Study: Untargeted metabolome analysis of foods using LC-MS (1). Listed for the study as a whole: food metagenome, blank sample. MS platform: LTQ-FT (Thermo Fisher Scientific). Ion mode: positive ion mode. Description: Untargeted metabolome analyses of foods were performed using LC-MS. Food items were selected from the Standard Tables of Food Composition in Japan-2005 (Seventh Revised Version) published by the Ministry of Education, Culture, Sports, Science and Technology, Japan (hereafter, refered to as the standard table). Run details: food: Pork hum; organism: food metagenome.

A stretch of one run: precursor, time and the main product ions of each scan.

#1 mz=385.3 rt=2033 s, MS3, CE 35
HIGH, 33-100%: 296.2, 197.0 | MID, 8-33%: 169.1, 189.2 | LOW, 0-8%: 367.4, 251.0, 288.5

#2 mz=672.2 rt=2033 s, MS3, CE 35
HIGH, 33-100%: 602.2 | MID, 8-33%: 299.6, 626.7 | LOW, 0-8%: 380.0, 213.1, 211.4, 603.0, 552.3, 596.5, 210.4

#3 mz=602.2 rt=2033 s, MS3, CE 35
HIGH, 33-100%: 531.6, 590.4 | MID, 8-33%: 546.2, 481.1, 575.7, 358.4, 388.9, 582.1 | LOW, 0-8%: 317.0, 261.6, 185.1, 298.1, 213.3

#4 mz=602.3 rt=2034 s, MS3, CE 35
HIGH, 33-100%: 531.7, 582.3, 590.2 | MID, 8-33%: 590.9, 556.6, 584.9 | LOW, 0-8%: 525.7, 327.1, 341.3, 567.2, 376.6, 583.0, 592.1, 274.3, 230.1

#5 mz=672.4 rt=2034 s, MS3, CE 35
HIGH, 33-100%: 602.3 | LOW, 0-8%: 210.8, 596.3, 604.4, 661.3, 663.4

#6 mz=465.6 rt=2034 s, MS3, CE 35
HIGH, 33-100%: 405.7, 437.6, 453.2, 440.9 | MID, 8-33%: 439.3, 442.0, 115.3, 437.0

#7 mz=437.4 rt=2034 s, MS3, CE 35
HIGH, 33-100%: 412.9, 425.9 | MID, 8-33%: 421.9 | LOW, 0-8%: 258.7, 419.1, 372.9, 229.3, 377.5

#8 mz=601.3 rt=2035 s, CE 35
HIGH, 33-100%: 512.2 | MID, 8-33%: 583.4, 385.2, 413.1, 494.4 | LOW, 0-8%: 586.1, 508.5, 296.1, 538.5, 497.6, 591.6, 564.4, 493.8, 565.2, 576.0, 592.4, 552.9, 577.5

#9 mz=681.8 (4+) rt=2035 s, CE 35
HIGH, 33-100%: 865.1, 1995.7 | MID, 8-33%: 775.3, 813.0, 1913.2, 1940.6, 659.8, 1981.3, 1958.1, 1984.6, 1993.2, 1942.2, 1891.4, 1959.2, 726.0 | LOW, 0-8%: 769.3, 644.7, 1931.6

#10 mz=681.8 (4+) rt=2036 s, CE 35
HIGH, 33-100%: 865.2 | MID, 8-33%: 813.1, 1993.5, 775.2, 654.2, 649.2, 1992.8, 660.0 | LOW, 0-8%: 1989.6, 1980.8, 726.3, 1859.1, 1867.5, 653.5, 644.6, 631.0, 807.2, 671.6

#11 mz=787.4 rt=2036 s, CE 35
HIGH, 33-100%: 698.4, 680.4 | MID, 8-33%: 599.4, 551.3, 769.4, 385.2, 581.3 | LOW, 0-8%: 776.3, 523.4, 737.6, 662.4, 751.6, 771.1, 670.4, 736.5, 758.5, 407.0, 767.9

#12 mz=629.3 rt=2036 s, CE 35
HIGH, 33-100%: 540.3 | MID, 8-33%: 385.3, 441.2 | LOW, 0-8%: 611.2, 596.1, 615.7, 512.2, 575.4, 615.0, 620.5, 413.2, 570.6, 590.7, 296.2

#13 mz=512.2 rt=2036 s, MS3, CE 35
HIGH, 33-100%: 494.3 | MID, 8-33%: 411.3 | LOW, 0-8%: 484.3, 316.2, 413.3, 468.2, 365.2, 466.3, 395.0, 369.4, 272.1

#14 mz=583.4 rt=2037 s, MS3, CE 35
HIGH, 33-100%: 494.3 | MID, 8-33%: 573.6, 565.4, 395.2 | LOW, 0-8%: 525.3, 436.0, 405.8, 280.4, 563.9, 452.5, 555.5, 199.0, 296.3, 522.2, 464.0, 496.7, 486.6

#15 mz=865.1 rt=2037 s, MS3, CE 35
HIGH, 33-100%: 853.2, 753.4, 798.6, 774.6, 792.7 | MID, 8-33%: 754.2, 689.4, 733.9, 787.3, 828.4, 789.2, 697.3, 817.1, 750.9, 544.3, 745.0, 831.8, 545.3

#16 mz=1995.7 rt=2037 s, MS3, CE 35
HIGH, 33-100%: 1967.4, 1977.4, 1978.4, 1987.1 | MID, 8-33%: 1984.7, 1947.5, 1921.6, 1976.6, 1975.4, 1963.9, 1922.9, 1858.3, 1928.2, 1885.5, 1877.5, 1929.3, 1942.8 | LOW, 0-8%: 1934.1

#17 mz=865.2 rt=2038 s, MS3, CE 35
HIGH, 33-100%: 689.5, 853.3, 654.1, 745.1, 789.4, 847.6, 753.6, 734.9, 836.1 | MID, 8-33%: 828.0, 783.7, 755.5, 788.2, 545.0, 774.4, 811.4, 744.3, 792.5

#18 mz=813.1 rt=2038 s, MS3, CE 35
HIGH, 33-100%: 801.3, 769.2, 771.0, 710.4, 753.9, 703.7, 716.4, 442.2, 746.7, 717.7, 329.1, 797.6, 576.0 | MID, 8-33%: 530.1, 499.0, 665.8, 583.6, 726.6

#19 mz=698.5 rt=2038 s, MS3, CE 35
HIGH, 33-100%: 680.4, 551.3, 523.2 | MID, 8-33%: 569.4, 662.3, 494.6, 505.3, 472.4, 502.4 | LOW, 0-8%: 634.3, 670.5, 547.4, 406.7, 581.4, 379.2, 542.5, 555.5, 533.3

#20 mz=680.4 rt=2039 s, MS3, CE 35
HIGH, 33-100%: 662.4, 652.2, 551.2, 533.4, 505.3 | MID, 8-33%: 634.5, 454.2, 635.4, 407.0 | LOW, 0-8%: 464.2, 553.4, 581.2, 379.2, 426.7, 563.4, 575.9, 349.7, 411.9

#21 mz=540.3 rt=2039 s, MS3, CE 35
HIGH, 33-100%: 441.3, 365.1, 522.3, 393.2, 512.3, 379.3 | MID, 8-33%: 407.1, 314.2, 296.3, 344.1, 504.3, 411.4, 423.2, 280.1, 341.6, 494.4, 342.3, 266.1

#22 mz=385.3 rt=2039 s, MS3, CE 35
HIGH, 33-100%: 197.0, 296.2 | MID, 8-33%: 358.3 | LOW, 0-8%: 294.6, 169.0

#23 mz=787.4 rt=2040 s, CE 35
HIGH, 33-100%: 698.4, 680.4 | MID, 8-33%: 599.4, 385.3, 551.3, 769.4 | LOW, 0-8%: 581.3, 752.6, 662.5, 751.6, 523.4, 670.4, 505.2, 452.3, 753.5, 563.2, 743.1, 738.9

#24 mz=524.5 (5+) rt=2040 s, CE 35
HIGH, 33-100%: 583.1, 550.0 | MID, 8-33%: 620.9, 465.8, 437.4, 494.4, 758.5, 1970.1 | LOW, 0-8%: 655.6, 412.7, 430.4, 759.5, 740.0, 1994.7, 1949.5, 644.5, 1967.7, 692.7

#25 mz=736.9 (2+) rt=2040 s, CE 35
HIGH, 33-100%: 1001.6, 860.1, 688.4, 728.0, 472.2, 1002.8 | MID, 8-33%: 983.6, 800.9, 710.5, 842.6, 1027.3, 492.7, 677.5, 663.6, 855.8, 857.3, 719.2, 672.1

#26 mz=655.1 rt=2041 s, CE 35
HIGH, 33-100%: 620.9, 583.1 | MID, 8-33%: 637.2, 647.0, 550.0, 592.5, 615.0, 645.7, 611.3, 647.7, 642.5, 619.7, 643.2, 602.3, 644.4, 550.6, 641.9 | LOW, 0-8%: 624.8

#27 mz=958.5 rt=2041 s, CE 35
HIGH, 33-100%: 851.5, 869.4, 852.4, 940.4 | MID, 8-33%: 835.4, 574.2, 385.2, 752.2, 770.4, 834.4, 736.2, 753.4, 735.3, 750.2, 923.5, 656.8, 913.2 | LOW, 0-8%: 941.2

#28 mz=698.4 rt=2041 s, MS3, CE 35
HIGH, 33-100%: 680.3, 551.3 | MID, 8-33%: 523.3, 569.2, 662.4, 505.3, 670.4, 407.3, 379.2, 508.3 | LOW, 0-8%: 563.3, 581.3, 533.5, 373.2, 403.2, 652.5, 296.2, 653.4

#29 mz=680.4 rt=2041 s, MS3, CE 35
HIGH, 33-100%: 662.3, 533.3, 551.2, 652.3 | MID, 8-33%: 581.3, 454.3, 635.4, 563.5, 536.0, 623.5, 562.6, 508.2, 644.5, 436.6, 634.6, 518.5, 547.5 | LOW, 0-8%: 505.5

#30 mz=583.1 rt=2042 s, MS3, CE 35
HIGH, 33-100%: 571.8, 549.8, 431.8, 567.9 | MID, 8-33%: 544.0, 520.8, 519.9, 547.9, 550.5, 519.3, 526.5, 534.4, 573.6, 405.6, 574.2, 251.3, 355.2, 558.1

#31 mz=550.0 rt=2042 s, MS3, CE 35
HIGH, 33-100%: 540.8, 538.0, 517.5, 501.2 | MID, 8-33%: 495.6, 519.5, 423.8, 437.8, 470.3, 365.2, 469.6, 382.6, 542.6, 493.3, 506.1, 530.8, 477.5, 373.1

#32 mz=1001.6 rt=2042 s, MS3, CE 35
HIGH, 33-100%: 983.6, 807.4, 882.6, 745.4 | MID, 8-33%: 789.6, 646.4, 864.5, 688.5, 939.7, 904.6, 699.5, 551.5, 533.4, 808.0, 957.3 | LOW, 0-8%: 838.8, 771.6, 746.0

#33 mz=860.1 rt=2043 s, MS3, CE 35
HIGH, 33-100%: 789.7, 705.0, 840.5, 730.4, 849.2, 822.2, 595.2, 674.6, 705.7, 760.1 | MID, 8-33%: 839.8, 633.8, 742.5, 838.9, 827.9, 841.4, 756.2, 738.3

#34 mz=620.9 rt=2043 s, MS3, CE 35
HIGH, 33-100%: 587.5, 605.9, 558.0, 583.1, 577.5, 562.2, 373.4, 455.9, 591.3, 568.3, 242.8, 519.9 | MID, 8-33%: 484.2, 454.3, 224.8, 567.1

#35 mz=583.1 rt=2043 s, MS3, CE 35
HIGH, 33-100%: 571.1, 507.2, 567.9, 544.4 | MID, 8-33%: 382.4

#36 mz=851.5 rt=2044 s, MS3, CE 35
HIGH, 33-100%: 834.5 | MID, 8-33%: 833.7, 638.5, 494.3, 752.6, 602.3, 637.7 | LOW, 0-8%: 735.6, 690.2, 457.4, 755.5, 621.5, 805.3, 653.5, 476.4, 395.5, 507.5, 630.5

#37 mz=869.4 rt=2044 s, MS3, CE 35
HIGH, 33-100%: 851.6 | MID, 8-33%: 653.5, 825.6, 750.5, 834.6, 852.7, 807.9, 514.1, 736.2, 737.5, 636.4, 511.3, 522.3, 751.4 | LOW, 0-8%: 397.3, 738.3, 477.5, 768.6

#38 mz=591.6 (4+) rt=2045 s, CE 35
HIGH, 33-100%: 536.3, 498.5, 747.1, 730.8 | MID, 8-33%: 693.1, 758.5, 617.4, 1881.5, 697.7, 1978.5, 574.2, 1875.8, 759.5, 871.6, 465.4, 555.4, 803.7, 740.7

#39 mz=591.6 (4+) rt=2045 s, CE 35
HIGH, 33-100%: 536.2, 1997.5, 1987.4, 498.5, 730.8 | MID, 8-33%: 574.2, 693.0, 758.6, 747.0, 740.2, 697.5, 1980.3, 617.3, 1986.0, 465.5, 1984.8, 871.6, 1977.8

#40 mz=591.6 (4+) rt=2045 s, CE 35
HIGH, 33-100%: 536.3, 498.5, 1948.5, 1999.6, 730.7 | MID, 8-33%: 758.6, 617.4, 697.8, 574.4, 1993.7, 747.8, 465.5, 1953.1, 747.2, 1998.2, 692.9, 492.6, 555.6

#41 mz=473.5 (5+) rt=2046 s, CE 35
HIGH, 33-100%: 498.6, 1943.1, 465.5, 1965.0, 655.2, 374.1, 463.4 | MID, 8-33%: 536.4, 649.6, 574.2, 1985.7, 422.5, 402.4, 515.5, 697.6, 1979.7, 288.3, 758.6

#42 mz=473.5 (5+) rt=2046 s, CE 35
HIGH, 33-100%: 498.6, 465.6, 1959.3, 422.6 | MID, 8-33%: 463.4, 655.4, 402.5, 1972.2, 515.5, 1875.6, 374.1, 617.5, 536.2, 574.3, 758.5, 1965.2, 649.5, 491.9

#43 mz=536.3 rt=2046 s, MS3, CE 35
HIGH, 33-100%: 498.5, 526.9, 503.2, 497.8, 528.0, 521.6 | MID, 8-33%: 520.8, 499.3, 478.3, 493.2, 489.4, 465.3, 524.7, 509.8, 445.1, 509.0, 515.6, 528.8

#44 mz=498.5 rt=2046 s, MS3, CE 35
HIGH, 33-100%: 489.2, 465.5, 455.9, 483.5 | MID, 8-33%: 454.4, 486.8, 423.6, 455.2, 436.8, 422.7, 446.5, 480.9 | LOW, 0-8%: 487.5, 478.1, 389.6, 382.5, 491.4, 168.2

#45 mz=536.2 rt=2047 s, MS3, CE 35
HIGH, 33-100%: 503.2, 498.4, 527.0, 521.1, 417.4 | MID, 8-33%: 524.5, 492.1, 493.0, 379.3, 489.2, 518.8, 487.4, 452.0, 355.3, 408.3, 520.2 | LOW, 0-8%: 501.7, 486.7

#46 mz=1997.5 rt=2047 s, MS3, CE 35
HIGH, 33-100%: 1983.9 | MID, 8-33%: 1898.9, 1978.1, 1970.2, 1970.9, 1947.3, 1965.1 | LOW, 0-8%: 1955.8, 1882.5, 1991.9, 1920.4, 1987.1, 1949.3, 1973.3, 1880.7, 1989.2, 1903.4, 1930.9

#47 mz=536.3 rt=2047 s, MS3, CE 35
HIGH, 33-100%: 526.8, 524.7, 503.0, 498.2 | MID, 8-33%: 521.1, 481.6, 487.6, 466.3, 493.5, 436.7, 455.8, 503.9, 353.8, 501.6, 408.1, 521.7, 355.3, 454.4

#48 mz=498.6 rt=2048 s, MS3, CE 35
HIGH, 33-100%: 489.1, 483.2, 460.4, 355.4 | MID, 8-33%: 465.4, 481.0, 456.0, 477.3, 422.4, 487.1, 441.8, 466.8, 435.5, 411.4, 417.0, 226.0, 484.6, 365.4

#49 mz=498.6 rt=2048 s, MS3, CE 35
HIGH, 33-100%: 486.9, 483.2, 455.6, 465.6 | MID, 8-33%: 422.6, 489.2, 459.8, 483.8, 480.8, 441.6, 440.3, 454.5, 490.5 | LOW, 0-8%: 485.2, 438.4, 155.4, 337.3, 265.8

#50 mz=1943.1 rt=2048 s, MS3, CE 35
HIGH, 33-100%: 1924.4, 1893.4, 1930.5, 1903.3 | MID, 8-33%: 1931.9, 1818.8, 1846.8, 1864.5, 1919.0, 1914.5, 1851.0, 1857.1, 1861.3, 1928.9 | LOW, 0-8%: 1875.9, 1733.2, 1820.3, 1843.2

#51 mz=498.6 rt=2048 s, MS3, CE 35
HIGH, 33-100%: 465.5, 489.2, 455.8, 487.9, 483.5, 487.0, 449.0, 454.2, 438.8, 477.8, 461.2, 339.3 | MID, 8-33%: 192.0, 355.3, 444.9, 459.7, 350.8, 479.0

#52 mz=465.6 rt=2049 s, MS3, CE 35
HIGH, 33-100%: 454.0, 456.4 | MID, 8-33%: 450.4, 451.1, 417.0, 448.1, 416.0, 422.5, 311.7, 387.9, 413.3, 388.8, 248.2, 340.0, 454.9, 404.1, 423.7 | LOW, 0-8%: 428.3

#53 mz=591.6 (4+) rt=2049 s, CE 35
HIGH, 33-100%: 536.3, 498.5, 1947.1, 617.3 | MID, 8-33%: 1955.4, 730.9, 574.3, 693.3, 758.5, 1983.0, 697.7, 747.1, 530.2, 555.6, 747.7, 1924.6, 746.2, 655.4

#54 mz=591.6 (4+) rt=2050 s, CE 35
HIGH, 33-100%: 536.2, 498.6, 747.2, 730.7 | MID, 8-33%: 697.7, 758.5, 617.2, 693.0, 1995.2, 1992.2, 555.5, 574.2, 1944.6, 740.2, 803.7, 465.6, 746.1, 1879.7

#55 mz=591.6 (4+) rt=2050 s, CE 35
HIGH, 33-100%: 536.3, 498.6, 730.7 | MID, 8-33%: 758.5, 697.7, 746.9, 1997.8, 693.1, 574.3, 747.8, 617.3, 1961.7, 740.4, 555.7, 1988.2, 759.6, 871.6, 465.5

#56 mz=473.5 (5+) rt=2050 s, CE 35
HIGH, 33-100%: 498.6, 465.6, 463.2, 655.3 | MID, 8-33%: 536.3, 422.5, 402.3, 374.1, 515.5, 758.5, 520.2, 649.6, 1966.8, 492.1, 574.2, 617.2, 460.0, 369.6

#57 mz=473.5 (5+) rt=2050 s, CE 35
HIGH, 33-100%: 498.5, 465.4, 463.2, 536.2, 655.3 | MID, 8-33%: 1990.0, 649.6, 422.6, 1913.0, 374.0, 574.3, 515.5, 402.4, 633.4, 362.6, 758.6, 436.4, 568.3

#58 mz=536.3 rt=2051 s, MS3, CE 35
HIGH, 33-100%: 526.7, 498.4, 503.4 | MID, 8-33%: 465.6, 489.2, 460.2, 444.7, 493.4, 524.4, 454.2, 423.1, 494.1, 431.5, 455.3, 521.1, 527.6, 521.8, 474.2

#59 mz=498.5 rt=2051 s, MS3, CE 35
HIGH, 33-100%: 465.5, 486.9, 483.5, 489.0 | MID, 8-33%: 456.2, 453.8, 455.5, 466.3, 329.8, 449.7, 447.5, 446.2, 476.3, 412.6, 388.1 | LOW, 0-8%: 480.6, 487.7, 485.4

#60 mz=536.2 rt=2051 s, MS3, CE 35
HIGH, 33-100%: 503.0, 524.5, 498.4, 493.7, 526.8 | MID, 8-33%: 521.1, 465.5, 402.9, 450.5, 454.7, 492.8, 511.9, 479.6 | LOW, 0-8%: 266.1, 379.2, 460.6, 299.3, 231.1

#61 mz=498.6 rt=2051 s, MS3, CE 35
HIGH, 33-100%: 486.8, 483.4, 455.7 | MID, 8-33%: 489.1, 351.7, 460.6, 450.0, 465.2, 226.0, 454.3, 481.2 | LOW, 0-8%: 464.0, 231.3, 372.1, 413.1, 420.9, 244.1, 208.3

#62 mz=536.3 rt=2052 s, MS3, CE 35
HIGH, 33-100%: 526.9, 498.2, 524.7, 521.1, 492.7, 503.0 | MID, 8-33%: 406.7, 499.2, 460.5, 483.6, 455.4, 506.2, 364.6, 527.8 | LOW, 0-8%: 466.3, 503.7, 408.5, 357.5

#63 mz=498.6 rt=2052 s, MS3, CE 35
HIGH, 33-100%: 487.0, 465.5, 489.2 | MID, 8-33%: 422.6, 455.9, 450.0, 461.7, 460.4 | LOW, 0-8%: 360.5, 238.8, 464.6, 456.9, 435.7, 413.2, 476.5, 232.4, 428.3, 339.3

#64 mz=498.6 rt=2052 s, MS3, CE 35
HIGH, 33-100%: 481.4, 465.6, 489.2, 422.5, 487.4, 455.6, 483.9, 442.3, 483.1, 460.2 | MID, 8-33%: 425.4, 226.1, 486.7, 459.6, 454.9, 266.1, 338.3, 445.9

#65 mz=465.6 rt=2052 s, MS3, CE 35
HIGH, 33-100%: 422.3, 453.7, 310.7, 409.1, 428.4, 456.1, 454.3 | MID, 8-33%: 388.0, 444.1, 301.9, 442.3, 444.8, 450.2, 226.2, 425.9, 395.4, 437.2, 427.5

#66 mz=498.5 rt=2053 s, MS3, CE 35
HIGH, 33-100%: 486.7, 489.1, 483.0, 455.9, 460.3, 471.4 | MID, 8-33%: 455.2, 487.3, 441.8, 448.3, 427.1, 423.1, 447.3, 480.4, 487.9, 340.2, 330.4, 440.3

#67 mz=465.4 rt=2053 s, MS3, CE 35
HIGH, 33-100%: 454.1, 456.2, 450.3, 422.4, 388.0 | MID, 8-33%: 394.0, 404.3, 459.9, 266.3, 446.9, 427.7, 417.1, 442.3, 433.1, 355.5 | LOW, 0-8%: 436.1, 302.5, 226.2

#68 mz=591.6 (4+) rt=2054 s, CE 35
HIGH, 33-100%: 536.2, 498.5, 1956.5, 574.4, 758.5 | MID, 8-33%: 617.3, 746.7, 697.6, 730.7, 465.5, 740.5, 693.2, 871.6, 555.6, 492.5, 854.5, 747.8, 530.2

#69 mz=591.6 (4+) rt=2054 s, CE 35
HIGH, 33-100%: 536.2, 498.5, 747.2, 730.7, 574.2, 1976.1 | MID, 8-33%: 617.2, 692.9, 758.5, 697.6, 740.4, 746.0, 492.5, 871.6, 803.7, 854.6, 741.6, 515.5

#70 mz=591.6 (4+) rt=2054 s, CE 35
HIGH, 33-100%: 498.6, 536.1, 536.7, 617.4, 574.3, 758.5, 693.0, 747.2, 697.7, 730.8 | MID, 8-33%: 740.5, 746.4, 492.5, 803.6, 555.7, 871.6, 1973.2, 530.4

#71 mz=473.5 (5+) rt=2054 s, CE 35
HIGH, 33-100%: 498.6, 1984.3, 465.5, 463.2, 655.3, 1979.9, 1969.7, 422.5, 649.7 | MID, 8-33%: 402.3, 536.4, 374.1, 1992.7, 697.7, 1966.0, 574.1, 430.9, 492.9

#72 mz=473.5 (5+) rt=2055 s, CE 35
HIGH, 33-100%: 498.6, 465.5, 402.3 | MID, 8-33%: 463.3, 655.4, 1990.2, 574.4, 1934.8, 649.8, 374.1, 515.5, 422.5, 536.2, 1915.9, 617.4, 288.3, 436.3, 758.6

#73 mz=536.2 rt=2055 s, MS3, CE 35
HIGH, 33-100%: 526.8, 498.5, 520.9 | MID, 8-33%: 503.2, 465.4, 524.8, 489.3, 483.3, 521.6, 515.6, 494.0, 473.8 | LOW, 0-8%: 266.2, 453.4, 456.4, 226.0, 483.9, 444.5

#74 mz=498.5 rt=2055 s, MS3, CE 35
HIGH, 33-100%: 487.1, 465.5, 459.8, 489.1, 423.5 | MID, 8-33%: 450.4, 455.5, 456.8, 483.5, 431.2, 435.8, 441.8, 231.2, 440.6, 422.3 | LOW, 0-8%: 354.9, 437.1, 316.6
